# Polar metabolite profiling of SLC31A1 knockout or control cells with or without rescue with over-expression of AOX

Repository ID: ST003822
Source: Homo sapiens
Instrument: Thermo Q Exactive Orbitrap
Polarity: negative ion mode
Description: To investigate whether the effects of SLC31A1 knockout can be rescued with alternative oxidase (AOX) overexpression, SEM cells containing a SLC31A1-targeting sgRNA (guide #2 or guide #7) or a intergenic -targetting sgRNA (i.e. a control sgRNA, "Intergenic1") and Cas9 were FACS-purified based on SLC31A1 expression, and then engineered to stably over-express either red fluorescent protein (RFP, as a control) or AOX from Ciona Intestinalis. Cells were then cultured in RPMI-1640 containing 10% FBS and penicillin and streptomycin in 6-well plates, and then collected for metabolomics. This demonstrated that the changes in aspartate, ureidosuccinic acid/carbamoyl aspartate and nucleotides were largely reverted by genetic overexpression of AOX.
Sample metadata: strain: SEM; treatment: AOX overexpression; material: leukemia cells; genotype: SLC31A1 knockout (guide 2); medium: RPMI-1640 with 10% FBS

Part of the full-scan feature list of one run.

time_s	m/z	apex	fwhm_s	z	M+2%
171	187.098	8.2e4	6	-	-
171	143.035	7.8e4	15	-	-
171	287.041	7.5e4	18	-	-
171	185.155	7.5e4	15	-	-
172	148.988	3.3e5	6	-	-
172	256.046	1.0e5	23	-	-
172	222.972	9.4e4	45	-	-
172	223.025	8.7e4	10	-	-
172	125.025	8.1e4	12	-	-
172	440.955	7.7e4	21	-	-
172	85.004	7.1e4	14	-	-
174	490.882	4.0e5	36	-	-
174	366.971	2.6e5	28	-	-
174	290.979	2.0e5	29	1	-
174	149.042	1.7e5	9	-	-
174	98.025	1.6e5	30	-	-
174	151.001	1.4e5	14	-	-
174	186.114	1.3e5	17	-	-
174	191.020	9.5e4	6	-	-
174	126.020	7.4e4	8	-	-
174	192.049	6.8e4	9	-	-
175	322.981	2.0e5	9	-	-
175	378.988	1.9e5	23	1	-
175	672.911	1.1e5	14	-	-
175	492.878	1.1e5	27	-	-
175	383.966	1.1e5	15	-	-
175	109.041	1.1e5	47	-	-
175	157.051	1.0e5	26	-	-
175	225.041	9.9e4	12	-	-
175	151.040	7.9e4	6	-	-
176	461.908	4.1e5	27	-	-
177	381.970	1.3e6	29	-	-
177	124.994	1.1e6	6	-	-
177	319.970	8.7e5	26	1	10
177	133.995	3.7e5	63	-	-
177	154.015	1.4e5	35	-	-
177	73.029	9.7e4	23	-	-
177	90.035	8.4e4	6	-	-
177	159.066	8.3e4	9	-	-
177	106.996	7.5e4	15	-	-
178	136.994	9.1e5	53	-	-
178	166.999	4.5e5	23	-	-
178	257.031	3.7e5	12	-	-
178	162.993	1.9e5	56	-	-
178	462.902	1.5e5	25	-	-
178	111.020	1.1e5	18	-	-
178	129.031	8.8e4	36	-	-
178	287.997	7.3e4	17	-	-
180	152.972	1.0e6	39	-	-
180	412.956	3.1e5	20	-	-
180	124.987	2.9e5	8	-	-
180	448.920	2.8e5	16	-	-
180	153.988	1.8e5	9	-	-
180	99.045	1.6e5	24	-	-
180	117.056	1.2e5	20	-	-
180	103.040	8.3e4	6	-	-
180	127.040	8.2e4	9	-	-
181	124.992	1.3e6	15	-	-
181	167.994	5.1e5	21	-	-
181	148.988	3.6e5	15	-	-
181	166.985	2.0e5	62	-	-
181	105.020	1.8e5	7	-	-
181	106.996	1.5e5	6	-	-
181	126.990	1.4e5	8	-	-
181	173.009	1.4e5	11	-	-
181	427.167	1.3e5	9	-	-
183	170.010	1.4e6	22	-	-
183	171.030	2.6e5	15	-	-
183	118.030	2.5e5	62	-	-
183	184.894	1.2e5	13	-	-
183	130.051	1.2e5	7	-	-
183	238.072	1.1e5	3	-	-
183	80.980	7.8e4	9	-	-
183	185.027	7.7e4	6	-	-
183	229.036	7.2e4	7	-	-
184	448.922	2.1e5	15	-	-
184	398.003	8.2e4	20	-	-
184	89.024	1.3e6	16	-	-
184	117.019	1.0e6	18	-	-
184	123.009	7.1e5	10	-	-
184	161.009	6.0e5	15	-	-
184	71.014	3.6e5	12	-	-
184	876.871	3.3e5	15	-	-
184	87.045	3.0e5	18	-	-
184	216.933	2.8e5	26	-	-
184	153.988	2.6e5	7	-	-
184	115.076	2.0e5	12	-	-
184	215.056	1.9e5	10	-	-
184	230.963	1.5e5	10	-	-
184	262.962	1.3e5	7	-	-
184	301.996	8.4e4	7	-	-
184	340.963	8.3e4	6	-	-
185	426.861	2.0e5	12	-	-
186	149.001	3.4e5	10	-	-
186	886.860	2.8e5	14	-	-
186	184.969	2.8e5	13	-	-
186	427.175	2.2e5	9	-	-
186	145.051	1.7e5	20	-	-
186	125.997	1.7e5	10	-	-
186	269.031	1.5e5	16	-	-
186	143.035	9.7e4	6	-	-
186	400.949	9.5e4	7	-	-
187	854.889	1.3e6	15	1	39
187	135.030	1.0e6	21	-	-
187	156.966	5.8e5	24	-	-
187	184.970	3.9e5	12	-	-
187	152.983	3.2e5	15	-	-
187	184.954	2.7e5	6	-	-
187	106.996	2.7e5	6	-	-
187	382.974	2.2e5	27	-	-
187	392.987	2.1e5	30	-	-
187	186.965	1.8e5	13	-	-
187	398.952	1.6e5	18	-	-
187	149.044	1.6e5	9	-	-
187	552.935	1.5e5	12	-	-
187	146.025	1.3e5	6	-	-
187	142.051	1.2e5	7	-	-
187	325.020	1.2e5	13	-	-
187	407.001	9.9e4	4	-	-
189	139.964	4.7e5	22	-	-
189	260.923	3.6e5	22	-	-
189	184.953	3.4e5	13	-	-
189	152.984	3.3e5	7	-	-
189	169.015	2.8e5	13	-	-
189	106.736	2.5e5	16	-	-
189	426.703	2.2e5	13	3	-
189	178.929	1.6e5	6	-	-
189	404.930	1.6e5	13	-	-
189	157.087	1.5e5	7	-	-
189	141.020	1.5e5	23	-	-
189	341.957	1.1e5	10	-	-
190	430.931	7.8e5	40	-	-
190	426.878	6.2e5	13	-	-
190	426.999	5.6e5	10	-	-
190	414.919	1.6e5	24	-	-
190	274.984	8.0e5	22	-	-
190	123.009	6.6e5	7	-	-
190	80.965	4.9e5	68	-	-
190	229.954	4.4e5	21	-	-
190	367.972	3.5e5	25	-	-
190	268.047	2.1e5	10	-	-
190	148.946	1.8e5	19	-	-
190	194.007	1.3e5	9	-	-
192	340.954	9.4e5	27	-	-
192	520.963	9.0e5	19	-	-
192	396.999	6.1e5	23	-	-
192	426.962	5.1e5	19	-	-
192	212.965	4.2e5	16	-	-
192	155.963	3.8e5	18	-	-
192	124.003	2.1e5	54	-	-
192	221.022	2.0e5	3	-	-
192	426.709	1.7e5	7	-	-
193	431.934	1.2e5	18	-	-
193	151.964	7.9e5	31	-	-
193	230.947	7.7e5	22	-	-
193	190.970	4.2e5	15	-	-
193	383.951	4.0e5	23	-	-
193	366.971	3.4e5	9	-	-
193	133.051	2.6e5	15	-	-
193	155.976	2.4e5	16	-	-
193	138.002	2.4e5	9	-	-
193	295.964	2.3e5	12	-	-
193	157.962	2.2e5	6	-	-
195	261.959	8.9e5	24	-	-
195	87.885	4.8e5	6	-	-
195	231.955	2.3e5	3	-	-
195	335.947	2.0e5	15	-	-
196	127.972	7.9e5	9	-	-
196	149.994	4.5e5	68	-	-
196	384.944	4.5e5	15	-	-
196	127.004	3.4e5	10	-	-
196	85.030	2.6e5	48	-	-
196	521.967	2.2e5	9	-	-
198	168.046	5.8e5	7	-	-
199	197.481	8.4e5	6	-	-
199	73.029	8.1e5	9	-	-
199	167.988	7.3e5	9	-	-
199	619.961	5.6e5	9	-	-
199	150.986	4.1e5	25	-	-
201	153.989	1.0e6	10	-	-
201	120.009	5.6e5	72	-	-
202	258.034	4.1e5	6	-	-
202	138.991	1.0e6	6	-	-
202	130.023	8.5e5	12	-	-
202	112.987	7.3e5	13	-	-
202	123.056	5.6e5	9	-	-
202	257.864	5.4e5	4	-	-
202	307.129	4.1e5	6	-	-
204	128.964	1.0e6	30	-	-
205	395.178	1.5e6	6	-	-
205	154.994	8.6e5	13	-	-
205	153.007	5.1e5	28	-	-
205	278.997	4.5e5	4	-	-
205	416.947	4.1e5	15	-	-
207	99.009	1.5e6	21	-	-
207	263.975	7.2e5	3	-	-
208	261.974	1.5e6	6	-	-
208	170.958	1.2e6	37	-	-
208	275.013	5.4e5	15	-	-
211	294.961	1.3e6	15	-	-
211	87.996	1.2e6	7	-	-
211	88.106	5.9e5	6	-	-
213	138.991	1.5e6	6	-	-
213	291.957	1.4e6	37	-	-
213	228.008	1.3e6	16	-	-
213	340.955	7.4e5	10	-	-
213	263.974	5.1e5	9	-	-
214	396.022	1.0e6	10	-	-
214	293.968	1.3e6	52	-	-
214	220.019	9.3e5	20	-	-
214	156.002	8.8e5	7	-	-
214	306.844	7.6e5	16	-	-
215	258.099	1.2e6	5	-	-
215	215.988	1.2e6	13	-	-
215	76.748	9.6e5	6	-	-
215	310.978	7.6e5	6	-	-
217	394.747	1.3e6	12	-	-
217	139.030	9.5e5	7	-	-
218	168.046	1.3e6	12	-	-
218	185.961	1.2e6	13	-	-
218	198.015	1.1e6	12	-	-
220	176.984	1.5e6	9	-	-
220	173.007	1.1e6	6	-	-
221	87.996	1.3e6	6	-	-
221	150.990	1.2e6	16	-	-
223	258.999	1.5e6	12	-	-
223	228.997	8.9e5	3	-	-
224	273.962	6.2e5	13	-	-
226	302.015	8.3e5	16	-	-
226	259.964	1.6e6	9	-	-
226	194.011	1.5e6	97	-	-
226	141.985	1.4e6	19	-	-
226	154.047	9.3e5	6	-	-
229	178.987	1.4e6	12	-	-
230	173.007	1.6e6	9	-	-
230	228.008	1.5e6	30	-	-
230	189.979	1.5e6	6	-	-
230	306.842	1.1e6	3	-	-
230	78.906	1.0e6	34	-	-
230	246.986	6.9e5	8	-	-
232	138.002	1.5e6	9	-	-
232	76.748	9.2e5	10	-	-
233	142.963	1.2e6	6	-	-
235	139.030	1.1e6	16	-	-
235	294.961	1.1e6	22	-	-
236	259.949	6.5e5	9	-	-
237	350.953	7.2e5	9	-	-
239	255.235	4.6e5	6	-	-
239	140.051	1.3e6	9	-	-
239	194.011	1.2e6	10	-	-
239	286.971	9.7e5	4	-	-
242	307.015	1.3e6	6	-	-
242	147.020	1.5e6	10	-	-
245	88.107	1.4e6	7	-	-
245	108.004	1.2e6	7	-	-
247	94.981	1.2e6	12	-	-
247	139.030	9.8e5	6	-	-
248	275.014	8.0e5	4	-	-
248	194.011	1.3e6	7	-	-
248	306.841	1.2e6	12	-	-
248	279.990	1.0e6	4	-	-
249	302.015	9.5e5	28	-	-
250	138.002	1.1e6	9	-	-
250	307.127	1.0e6	4	-	-
251	228.997	1.5e6	12	-	-
253	140.990	1.4e6	7	-	-
253	422.998	1.3e6	20	-	-
254	618.959	1.4e6	19	-	-
255	261.228	9.0e5	9	-	-
257	273.961	9.2e5	21	-	-
259	306.843	1.4e6	18	-	-
259	178.988	1.2e6	9	-	-
261	175.982	1.4e6	9	-	-
261	310.978	9.6e5	12	-	-
263	138.942	1.5e6	22	-	-
263	194.011	1.5e6	13	-	-
263	258.041	1.3e6	6	-	-
264	78.906	1.3e6	10	-	-
264	379.007	1.1e6	7	-	-
266	178.987	1.4e6	12	-	-
266	244.008	7.8e5	4	-	-
269	338.958	1.1e6	4	-	-
272	396.176	1.4e6	4	-	-
273	108.004	1.4e6	9	-	-
273	138.943	1.2e6	6	-	-
273	228.997	9.9e5	4	-	-
276	306.840	1.0e6	9	-	-
276	194.011	1.6e6	6	-	-
276	141.985	1.5e6	12	-	-
278	78.906	1.3e6	12	-	-
278	244.008	1.1e6	6	-	-
279	292.965	1.1e6	7	-	-
279	259.095	1.1e6	6	-	-
281	189.979	1.5e6	6	-	-
285	275.013	1.4e6	22	-	-
285	80.980	1.1e6	7	-	-
286	229.962	1.5e6	71	-	-
287	292.965	1.1e6	9	-	-
287	138.943	1.0e6	10	-	-
288	138.968	1.5e6	13	-	-
293	76.748	1.5e6	28	-	-
296	227.013	1.1e6	7	-	-
297	273.962	8.9e5	13	-	-
299	108.004	1.5e6	16	-	-
300	260.013	1.2e6	24	-	-
303	302.015	1.6e6	43	-	-
305	78.906	1.3e6	34	-	-
307	303.957	9.8e5	12	-	-
307	307.128	1.4e6	7	-	-
307	151.994	1.2e6	6	-	-
313	396.180	1.0e6	12	-	-
313	156.001	1.3e6	12	-	-
315	202.014	1.4e6	7	-	-
315	138.943	8.4e5	9	-	-
316	306.844	1.1e6	9	-	-
318	170.020	1.5e6	13	-	-
318	126.986	1.3e6	6	-	-
318	139.030	1.1e6	7	-	-
318	259.097	8.4e5	4	-	-
318	258.033	7.8e5	4	-	-
319	230.008	1.5e6	9	-	-
319	173.007	1.1e6	12	-	-
319	154.048	9.6e5	9	-	-
321	396.022	1.0e6	12	-	-
321	399.968	4.4e5	6	-	-
321	258.099	9.5e5	8	-	-
321	122.025	9.4e5	7	-	-
322	202.987	9.5e5	34	-	-
322	138.968	9.3e5	7	-	-
322	246.023	7.5e5	27	-	-
325	87.997	1.2e6	6	-	-
325	262.984	1.2e6	8	-	-
325	307.130	5.8e5	8	-	-
326	399.961	4.4e5	6	-	-
326	258.042	2.9e5	6	-	-
327	760.972	7.8e5	9	-	-
328	150.002	1.4e6	44	-	-
328	189.979	6.8e5	7	-	-
330	222.982	1.2e6	15	-	-
330	261.062	6.4e5	25	-	-
330	117.019	5.5e5	6	-	-
331	179.996	1.2e6	36	-	-
331	205.974	1.0e6	10	-	-
331	198.986	5.7e5	7	-	-
331	274.000	5.0e5	15	-	-
334	258.097	1.3e6	9	-	-
334	395.185	9.2e5	4	-	-
334	197.977	9.1e5	6	-	-
334	153.946	5.3e5	13	-	-
335	306.957	7.2e5	6	-	-
336	88.107	5.8e5	6	-	-
336	235.978	3.8e5	7	-	-
337	230.009	7.9e5	12	-	-
337	199.023	5.6e5	7	-	-
337	335.017	3.3e5	6	-	-
339	149.998	1.1e6	21	-	-
339	159.030	1.0e6	21	-	-
339	292.965	1.0e6	49	-	-
339	255.233	8.3e5	59	-	-
340	594.979	5.2e5	22	-	-
340	338.958	9.7e5	39	-	-
340	108.003	6.9e5	10	-	-
340	197.481	6.7e5	7	-	-
340	289.954	5.4e5	3	-	-
340	188.984	4.4e5	9	-	-
342	277.991	1.1e6	9	-	-
342	395.995	9.5e5	10	-	-
342	87.996	9.3e5	6	-	-
342	618.959	8.6e5	9	-	-
342	121.030	7.4e5	25	-	-
342	135.030	4.0e5	10	-	-
343	154.997	1.4e6	19	-	-
343	126.968	1.3e6	50	-	-
343	101.024	7.7e5	19	-	-
343	167.988	6.3e5	6	-	-
343	201.997	3.3e5	6	-	-
344	260.014	3.2e5	10	-	-
345	85.030	8.6e5	30	-	-
345	111.994	6.3e5	6	-	-
345	415.011	6.2e5	15	-	-
345	201.002	5.4e5	12	-	-
345	168.046	5.4e5	6	-	-
346	257.864	5.1e5	4	-	-
346	152.984	9.3e5	15	-	-
346	87.996	7.1e5	6	-	-
346	71.014	5.8e5	9	-	-
346	241.974	4.5e5	7	-	-
346	217.021	4.3e5	6	-	-
347	395.927	6.3e5	9	-	-
348	201.021	9.7e5	16	-	-
348	197.977	9.2e5	10	-	-
348	189.992	7.1e5	13	-	-
348	212.018	6.0e5	16	-	-
348	587.996	5.0e5	4	-	-
348	244.007	3.7e5	5	-	-
349	153.946	5.5e5	7	-	-
349	458.909	5.2e5	9	-	-
349	306.844	4.4e5	4	-	-
349	382.948	3.4e5	10	-	-
349	274.000	3.3e5	4	-	-
